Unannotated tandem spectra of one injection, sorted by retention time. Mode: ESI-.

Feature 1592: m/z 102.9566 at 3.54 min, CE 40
mz,intensity
59.0131,999
57.0339,224
92.0815,38
74.9615,35
92.0864,31
75.0088,29

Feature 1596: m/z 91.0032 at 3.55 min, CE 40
mz,intensity
62.9967,999
60.9924,839
61.9960,824
72.9928,233

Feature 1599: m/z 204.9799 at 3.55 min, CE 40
mz,intensity
125.0245,999
88.9878,903
204.9814,224
61.0096,181
60.9926,126
132.9951,114
123.0088,112
92.0836,108
116.9776,90
79.9568,67
126.9343,51
164.1233,50

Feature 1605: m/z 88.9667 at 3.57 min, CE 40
mz,intensity
60.9924,999

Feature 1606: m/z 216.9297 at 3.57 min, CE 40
mz,intensity
144.9456,999
90.9709,718
88.9879,139
61.0189,83
176.0329,81
197.8138,76

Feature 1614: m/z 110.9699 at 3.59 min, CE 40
mz,intensity
78.9588,999
107.1798,532
91.6893,518
69.2231,515
84.6209,496
53.5304,487
110.9693,480

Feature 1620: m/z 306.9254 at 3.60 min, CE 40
mz,intensity
144.9456,999
90.9710,315
216.9306,151

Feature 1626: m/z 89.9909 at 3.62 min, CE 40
mz,intensity
60.9924,999
89.9911,52
61.9959,48

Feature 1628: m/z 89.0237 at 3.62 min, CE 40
mz,intensity
60.9924,999

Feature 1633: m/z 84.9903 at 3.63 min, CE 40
mz,intensity
57.9928,999
64.9764,106
63.9178,104
68.9143,95

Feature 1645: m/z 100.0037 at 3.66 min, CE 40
mz,intensity
72.9926,999
100.0036,149

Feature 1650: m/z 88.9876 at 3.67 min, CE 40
mz,intensity
60.9924,999
88.9876,706

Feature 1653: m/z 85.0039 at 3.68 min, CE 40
mz,intensity
85.0039,999
57.9927,45
75.0117,8

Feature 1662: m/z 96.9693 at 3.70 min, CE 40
mz,intensity
78.9585,999
96.9691,167

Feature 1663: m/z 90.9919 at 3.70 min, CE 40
mz,intensity
62.9968,999
90.9922,877
60.9922,853
61.9959,432
72.9925,188

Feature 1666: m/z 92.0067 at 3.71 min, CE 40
mz,intensity
65.0139,999
62.9967,528
72.9928,438
60.9924,195
53.0333,88

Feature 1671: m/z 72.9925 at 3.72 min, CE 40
mz,intensity
72.9927,999
68.4893,20
61.4579,20

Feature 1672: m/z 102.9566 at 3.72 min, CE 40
mz,intensity
59.0131,999
57.0340,200
74.9615,54

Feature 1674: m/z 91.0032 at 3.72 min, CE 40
mz,intensity
60.9926,999
62.9968,885
61.9960,875
72.9926,582

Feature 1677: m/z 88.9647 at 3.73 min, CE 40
mz,intensity
60.9924,999

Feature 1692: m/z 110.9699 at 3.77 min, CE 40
mz,intensity
110.9701,999
78.9585,799
72.1268,707
59.6138,705
83.0135,655
67.7624,638

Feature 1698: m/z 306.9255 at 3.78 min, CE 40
mz,intensity
144.9456,999
90.9710,305
216.9306,142

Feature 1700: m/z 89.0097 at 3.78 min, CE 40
mz,intensity
60.9924,999

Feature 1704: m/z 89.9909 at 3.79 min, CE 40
mz,intensity
60.9924,999
89.9911,51
61.9958,42

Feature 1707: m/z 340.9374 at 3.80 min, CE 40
mz,intensity
116.9835,999
92.0864,970
138.9655,881
53.0473,668

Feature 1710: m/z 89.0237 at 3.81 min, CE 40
mz,intensity
60.9924,999

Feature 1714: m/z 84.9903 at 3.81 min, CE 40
mz,intensity
57.9927,999
68.0012,202
70.9126,187
62.9383,180

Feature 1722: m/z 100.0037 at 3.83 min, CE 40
mz,intensity
72.9925,999
100.0037,135

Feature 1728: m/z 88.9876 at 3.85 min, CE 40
mz,intensity
60.9924,999
88.9876,679

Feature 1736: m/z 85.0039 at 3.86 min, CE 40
mz,intensity
85.0039,999
57.9927,53
71.0902,8

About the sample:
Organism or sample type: Canis lupus familiaris
Mass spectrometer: Thermo Q Exactive Orbitrap
Sample: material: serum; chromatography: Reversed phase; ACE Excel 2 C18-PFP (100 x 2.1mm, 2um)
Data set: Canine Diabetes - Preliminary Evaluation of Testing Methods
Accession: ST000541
